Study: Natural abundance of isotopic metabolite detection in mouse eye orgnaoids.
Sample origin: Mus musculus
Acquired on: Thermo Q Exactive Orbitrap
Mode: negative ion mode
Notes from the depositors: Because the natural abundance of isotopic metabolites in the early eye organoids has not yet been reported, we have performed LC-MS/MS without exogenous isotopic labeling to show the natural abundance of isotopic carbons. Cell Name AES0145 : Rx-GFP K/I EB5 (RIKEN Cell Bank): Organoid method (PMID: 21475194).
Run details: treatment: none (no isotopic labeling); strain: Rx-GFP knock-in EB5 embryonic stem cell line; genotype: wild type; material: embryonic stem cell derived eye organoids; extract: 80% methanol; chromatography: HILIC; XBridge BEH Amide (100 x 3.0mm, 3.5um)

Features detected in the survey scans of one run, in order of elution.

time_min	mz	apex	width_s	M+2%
8.00	102.020	3.1e5	40	-
8.00	172.061	2.9e5	24	-
8.00	332.057	2.7e5	8	-
8.00	128.018	2.7e5	23	-
8.00	146.867	2.6e5	8	-
8.00	71.050	2.5e5	11	-
8.00	131.045	2.4e5	23	-
8.00	214.109	2.0e5	11	-
8.00	176.039	2.0e5	14	-
8.00	128.046	1.6e5	19	-
8.00	174.077	1.3e5	21	-
8.00	119.045	1.0e5	23	-
8.00	175.072	1.0e5	21	-
8.03	134.894	9.6e5	10	-
8.03	182.947	8.7e5	10	-
8.03	152.937	8.2e5	14	-
8.03	337.047	7.2e5	8	-
8.03	120.049	7.0e5	37	-
8.03	154.934	6.2e5	6	-
8.03	171.077	6.1e5	48	-
8.03	128.042	5.6e5	36	-
8.03	682.651	5.5e5	10	-
8.03	184.944	5.5e5	8	-
8.03	130.081	5.5e5	18	-
8.03	216.106	3.7e5	36	-
8.03	146.971	3.3e5	6	-
8.03	174.060	3.3e5	29	-
8.03	165.019	3.2e5	10	-
8.03	312.026	3.1e5	5	-
8.03	98.026	2.9e5	31	-
8.03	206.992	2.9e5	6	-
8.03	163.071	2.7e5	26	-
8.03	176.981	2.3e5	16	-
8.03	201.088	2.2e5	10	-
8.03	264.100	2.1e5	6	-
8.03	171.041	2.0e5	19	-
8.03	168.094	1.7e5	29	-
8.03	180.103	1.5e5	27	-
8.06	130.059	7.5e5	31	-
8.06	237.002	6.8e5	6	-
